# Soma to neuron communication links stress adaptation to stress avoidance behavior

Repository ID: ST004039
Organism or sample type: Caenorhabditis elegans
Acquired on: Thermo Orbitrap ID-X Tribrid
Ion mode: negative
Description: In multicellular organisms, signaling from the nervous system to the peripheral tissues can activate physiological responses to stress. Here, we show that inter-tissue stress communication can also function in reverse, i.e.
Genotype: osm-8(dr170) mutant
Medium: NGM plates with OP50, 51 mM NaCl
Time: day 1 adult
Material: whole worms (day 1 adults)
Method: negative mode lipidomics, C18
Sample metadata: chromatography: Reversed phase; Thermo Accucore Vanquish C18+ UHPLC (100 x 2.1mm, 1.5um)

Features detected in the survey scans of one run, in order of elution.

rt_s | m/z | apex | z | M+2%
81 | 421.076 | 8.3e4 | - | -
81 | 531.157 | 4.5e4 | - | -
82 | 419.014 | 8.2e4 | - | -
84 | 396.151 | 3.7e4 | - | -
85 | 487.233 | 4.4e4 | - | -
85 | 306.113 | 3.6e4 | - | -
87 | 360.046 | 1.7e5 | - | -
87 | 267.196 | 1.1e5 | - | -
87 | 423.073 | 3.8e4 | - | -
87 | 474.262 | 3.6e4 | - | -
89 | 467.243 | 1.7e5 | 1 | -
89 | 361.044 | 1.1e5 | - | -
89 | 345.031 | 5.5e4 | - | -
89 | 369.122 | 3.5e4 | - | -
90 | 547.077 | 1.0e5 | - | -
90 | 327.113 | 3.6e4 | - | -
92 | 574.315 | 5.6e4 | - | -
92 | 362.136 | 5.5e4 | - | -
92 | 447.083 | 4.2e4 | - | -
92 | 413.233 | 4.1e4 | - | -
93 | 450.262 | 7.9e4 | - | -
93 | 494.288 | 6.9e4 | - | -
93 | 467.338 | 4.8e4 | - | -
95 | 553.196 | 4.5e4 | - | -
96 | 442.139 | 2.4e5 | 1 | -
96 | 379.143 | 1.9e5 | - | -
96 | 415.120 | 1.5e5 | - | -
96 | 439.164 | 1.2e5 | - | -
96 | 297.047 | 9.9e4 | - | -
96 | 493.136 | 7.2e4 | - | -
96 | 525.201 | 6.9e4 | - | -
96 | 417.117 | 5.9e4 | - | -
96 | 314.077 | 5.4e4 | - | -
96 | 539.216 | 3.6e4 | - | -
98 | 315.196 | 1.1e5 | - | -
98 | 296.267 | 4.3e4 | - | -
99 | 326.234 | 4.6e4 | - | -
101 | 315.254 | 9.0e4 | - | -
101 | 354.090 | 5.4e4 | - | -
101 | 350.233 | 4.6e4 | - | -
101 | 463.165 | 4.4e4 | - | -
101 | 388.155 | 4.3e4 | - | -
101 | 291.196 | 3.6e4 | - | -
101 | 288.117 | 3.4e4 | - | -
102 | 473.274 | 4.0e4 | - | -
104 | 508.062 | 7.6e4 | - | -
104 | 311.169 | 5.7e4 | - | -
104 | 301.238 | 5.0e4 | - | -
104 | 313.181 | 4.1e4 | - | -
105 | 507.030 | 1.8e5 | - | -
105 | 445.066 | 1.4e5 | - | -
105 | 453.156 | 9.5e4 | - | -
105 | 296.114 | 5.8e4 | - | -
105 | 509.027 | 4.1e4 | - | -
105 | 575.108 | 3.5e4 | - | -
107 | 333.228 | 4.5e4 | - | -
108 | 283.080 | 6.5e4 | - | -
108 | 754.393 | 5.2e4 | - | -
108 | 480.208 | 3.6e4 | - | -
110 | 302.234 | 1.0e5 | - | -
110 | 580.265 | 4.9e4 | - | -
111 | 475.115 | 8.8e4 | - | -
111 | 538.315 | 7.8e4 | - | -
111 | 376.206 | 3.5e4 | - | -
113 | 324.116 | 9.0e4 | - | -
113 | 682.333 | 6.1e4 | - | -
113 | 296.223 | 5.8e4 | - | -
113 | 698.367 | 5.5e4 | - | -
113 | 359.094 | 5.4e4 | - | -
113 | 369.122 | 4.9e4 | - | -
113 | 385.135 | 4.3e4 | - | -
113 | 438.198 | 3.9e4 | - | -
116 | 421.226 | 1.4e5 | - | -
116 | 443.104 | 7.6e4 | - | -
116 | 506.288 | 4.3e4 | - | -
118 | 288.292 | 3.9e4 | - | -
118 | 522.113 | 3.9e4 | - | -
118 | 434.211 | 3.8e4 | - | -
118 | 575.271 | 3.4e4 | - | -
119 | 576.330 | 2.1e5 | 1 | -
119 | 474.262 | 1.5e5 | - | -
119 | 276.160 | 7.9e4 | - | -
119 | 405.249 | 5.4e4 | - | -
119 | 436.247 | 5.3e4 | - | -
119 | 365.109 | 4.8e4 | - | -
119 | 559.312 | 4.6e4 | - | -
121 | 303.153 | 9.8e4 | - | -
121 | 317.212 | 8.3e4 | - | -
121 | 462.262 | 7.6e4 | - | -
121 | 340.249 | 5.2e4 | - | -
121 | 323.150 | 3.9e4 | - | -
121 | 376.169 | 3.9e4 | - | -
121 | 526.258 | 3.7e4 | - | -
121 | 281.103 | 3.5e4 | - | -
122 | 293.212 | 1.5e5 | - | -
122 | 526.315 | 6.1e4 | - | -
122 | 523.276 | 4.3e4 | - | -
122 | 564.330 | 4.1e4 | - | -
122 | 321.243 | 4.1e4 | - | -
122 | 302.985 | 3.9e4 | - | -
124 | 281.212 | 6.2e4 | - | -
124 | 512.235 | 3.9e4 | - | -
125 | 376.249 | 1.1e5 | - | -
125 | 385.202 | 1.1e5 | - | -
125 | 377.253 | 5.0e4 | - | -
125 | 566.997 | 4.7e4 | - | -
125 | 353.233 | 3.7e4 | - | -
127 | 325.184 | 8.5e4 | - | -
127 | 346.145 | 7.9e4 | - | -
127 | 536.299 | 4.2e4 | - | -
127 | 459.187 | 3.8e4 | - | -
127 | 258.143 | 3.7e4 | - | -
127 | 358.195 | 3.6e4 | - | -
127 | 513.129 | 3.5e4 | - | -
127 | 485.348 | 3.5e4 | - | -
128 | 351.166 | 1.8e5 | - | -
128 | 474.286 | 1.2e5 | - | -
128 | 268.228 | 1.1e5 | - | -
128 | 424.247 | 8.5e4 | - | -
128 | 415.161 | 3.9e4 | - | -
128 | 573.328 | 3.6e4 | - | -
130 | 450.262 | 2.3e5 | - | -
130 | 387.275 | 5.5e4 | - | -
130 | 431.301 | 4.8e4 | - | -
130 | 399.311 | 4.3e4 | - | -
130 | 445.066 | 3.8e4 | - | -
131 | 352.249 | 1.5e5 | - | -
131 | 317.155 | 6.7e4 | - | -
131 | 369.210 | 4.6e4 | - | -
131 | 409.296 | 4.2e4 | - | -
131 | 437.203 | 4.0e4 | - | -
131 | 327.108 | 3.8e4 | - | -
131 | 538.250 | 3.7e4 | - | -
131 | 551.307 | 3.6e4 | - | -
131 | 539.271 | 3.5e4 | - | -
133 | 433.066 | 2.3e5 | - | -
133 | 552.330 | 2.0e5 | 1 | -
133 | 292.090 | 7.6e4 | - | -
133 | 309.243 | 6.7e4 | - | -
133 | 285.243 | 6.2e4 | - | -
133 | 293.088 | 4.9e4 | - | -
133 | 357.207 | 4.5e4 | - | -
133 | 292.094 | 4.1e4 | - | -
133 | 675.102 | 4.1e4 | - | -
133 | 455.301 | 3.7e4 | - | -
133 | 392.200 | 3.7e4 | - | -
133 | 293.070 | 3.6e4 | - | -
133 | 288.117 | 3.5e4 | - | -
134 | 602.346 | 2.2e5 | 1 | -
134 | 353.152 | 7.4e4 | - | -
134 | 310.239 | 6.5e4 | - | -
134 | 397.259 | 5.3e4 | - | -
134 | 372.275 | 5.3e4 | - | -
134 | 433.317 | 5.3e4 | - | -
134 | 391.233 | 5.2e4 | - | -
134 | 261.171 | 4.2e4 | - | -
134 | 459.296 | 3.6e4 | - | -
134 | 471.296 | 3.6e4 | - | -
136 | 516.158 | 6.8e4 | - | -
136 | 489.139 | 4.9e4 | - | -
136 | 275.165 | 3.9e4 | - | -
136 | 415.306 | 3.7e4 | - | -
137 | 378.265 | 1.3e5 | - | -
139 | 438.262 | 2.2e5 | - | -
140 | 503.213 | 4.4e4 | - | -
140 | 501.262 | 3.9e4 | - | -
140 | 543.317 | 3.6e4 | - | -
140 | 607.333 | 3.4e4 | - | -
142 | 361.133 | 1.4e5 | - | -
142 | 257.212 | 8.8e4 | - | -
142 | 427.110 | 3.8e4 | - | -
143 | 250.145 | 8.9e4 | - | -
143 | 319.228 | 5.6e4 | - | -
143 | 373.259 | 3.8e4 | - | -
145 | 575.108 | 9.7e4 | - | -
145 | 405.185 | 5.0e4 | - | -
145 | 416.237 | 3.4e4 | - | -
146 | 596.334 | 1.1e5 | 1 | -
146 | 561.255 | 6.6e4 | - | -
146 | 383.223 | 5.1e4 | - | -
146 | 365.181 | 4.6e4 | - | -
146 | 732.409 | 4.6e4 | - | -
146 | 619.334 | 3.9e4 | - | -
146 | 433.171 | 3.9e4 | - | -
148 | 558.281 | 9.1e4 | - | -
148 | 296.231 | 4.3e4 | - | -
148 | 358.195 | 3.7e4 | - | -
150 | 493.033 | 9.5e4 | - | -
150 | 433.012 | 4.6e4 | - | -
150 | 660.349 | 4.5e4 | - | -
150 | 392.156 | 3.5e4 | - | -
151 | 532.304 | 1.9e5 | - | -
151 | 565.067 | 1.3e5 | - | -
151 | 377.164 | 6.6e4 | - | -
151 | 485.275 | 4.3e4 | - | -
151 | 409.208 | 3.7e4 | - | -
153 | 438.262 | 2.3e5 | - | -
153 | 605.318 | 4.2e4 | - | -
154 | 339.200 | 6.2e4 | - | -
154 | 469.229 | 4.1e4 | - | -
